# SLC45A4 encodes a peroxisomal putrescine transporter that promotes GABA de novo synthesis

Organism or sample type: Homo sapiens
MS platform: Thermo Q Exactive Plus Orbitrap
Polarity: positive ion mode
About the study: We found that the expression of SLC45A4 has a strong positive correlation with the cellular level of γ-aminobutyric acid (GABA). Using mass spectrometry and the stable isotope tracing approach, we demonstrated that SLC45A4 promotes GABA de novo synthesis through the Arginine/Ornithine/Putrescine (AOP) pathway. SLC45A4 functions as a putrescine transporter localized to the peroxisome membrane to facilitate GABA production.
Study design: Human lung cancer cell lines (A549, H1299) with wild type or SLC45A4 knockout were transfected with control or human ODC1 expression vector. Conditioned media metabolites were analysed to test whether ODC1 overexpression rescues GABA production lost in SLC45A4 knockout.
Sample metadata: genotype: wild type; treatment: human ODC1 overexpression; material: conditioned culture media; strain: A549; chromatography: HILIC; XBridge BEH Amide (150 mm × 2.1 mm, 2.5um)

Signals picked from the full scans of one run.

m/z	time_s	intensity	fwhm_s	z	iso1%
148.116	689	9.4e4	30	-	-
89.048	690	3.8e4	17	-	-
120.104	691	3.8e4	8	-	-
191.077	693	6.6e4	25	-	-
169.094	693	5.5e4	26	-	-
215.125	694	6.4e4	190	-	-
256.154	698	3.9e4	6	-	-
213.160	698	4.2e4	74	-	-
310.222	698	4.0e4	74	-	-
309.217	698	3.7e4	11	-	-
99.092	699	7.4e4	42	-	-
301.056	700	3.8e4	14	-	-
245.099	700	3.8e4	30	-	-
248.170	701	3.8e4	12	-	-
584.356	701	4.2e4	3	-	-
278.211	701	3.9e4	37	-	-
402.117	702	3.8e4	3	-	-
404.249	702	3.8e4	4	-	-
338.108	702	4.3e4	95	-	-
481.317	702	4.4e4	15	-	-
328.212	702	3.9e4	5	-	-
198.113	702	3.8e4	13	-	-
256.154	707	4.1e4	50	-	-
279.074	708	3.8e4	30	-	-
460.276	708	4.3e4	37	-	-
301.056	708	4.3e4	39	-	-
222.149	711	3.8e4	17	-	-
143.082	714	3.8e4	52	-	-
226.165	716	4.0e4	21	-	-
328.212	716	3.8e4	13	-	-
197.968	719	5.8e4	219	-	-
259.115	720	3.8e4	24	-	-
404.249	720	4.2e4	19	-	-
214.984	720	3.8e4	55	-	-
205.107	721	4.0e4	5	-	-
184.073	723	8.3e4	52	-	-
650.396	723	4.2e4	16	-	-
163.983	729	4.4e4	92	-	-
84.056	732	4.2e4	55	-	-
404.249	733	3.9e4	4	-	-
208.935	735	3.8e4	30	-	-
222.149	735	3.8e4	13	-	-
198.185	738	4.0e4	64	-	-
366.139	739	5.0e4	209	-	-
151.087	741	3.8e4	22	-	-
503.330	741	4.7e4	38	-	-
182.139	744	3.9e4	8	-	-
220.044	745	4.2e4	61	-	-
628.382	746	4.1e4	14	-	-
278.211	746	3.9e4	24	-	-
584.356	746	5.6e4	56	-	-
650.396	747	4.8e4	35	-	-
208.935	747	4.2e4	25	-	-
98.061	747	3.8e4	10	-	-
337.899	748	5.6e4	50	-	-
154.123	749	3.9e4	25	-	-
540.330	750	5.0e4	21	-	-
564.359	750	4.5e4	58	-	-
253.044	752	6.5e4	365	-	-
318.264	753	4.8e4	164	-	-
628.383	754	4.1e4	8	-	-
518.317	755	7.8e4	22	-	-
177.038	757	5.6e4	201	-	-
460.276	758	5.4e4	131	-	-
185.165	758	4.2e4	47	-	-
230.139	758	4.1e4	83	-	-
213.160	759	3.8e4	5	-	-
164.079	760	4.0e4	6	-	-
166.052	760	3.9e4	2	-	-
258.103	760	3.8e4	14	-	-
176.139	762	1.9e5	178	-	-
173.078	762	1.8e5	197	-	-
105.043	762	4.8e4	220	-	-
156.949	763	8.2e4	83	-	-
231.084	763	8.0e4	198	-	-
183.113	763	4.3e4	23	-	-
342.176	763	4.0e4	4	-	-
200.005	763	3.8e4	5	-	-
222.055	763	5.3e4	63	-	-
371.252	763	3.9e4	11	-	-
182.139	765	4.4e4	22	-	-
203.934	765	5.5e4	264	-	-
141.102	765	4.8e4	304	-	-
317.209	765	4.1e4	23	-	-
267.120	766	4.0e4	38	-	-
372.259	766	4.1e4	19	-	-
451.288	767	3.8e4	8	-	-
205.033	767	5.4e4	208	-	-
134.118	769	4.9e4	127	-	-
112.112	770	4.1e4	109	-	-
241.050	771	6.9e4	45	-	-
131.056	772	4.4e4	81	-	-
133.983	772	4.1e4	34	-	-
157.083	773	4.6e4	52	-	-
146.165	773	8.4e4	37	-	-
150.113	773	4.7e4	54	-	-
180.978	773	4.4e4	21	-	-
261.131	774	4.1e4	12	-	-
429.275	774	4.0e4	4	-	-
113.054	774	3.8e4	60	-	-
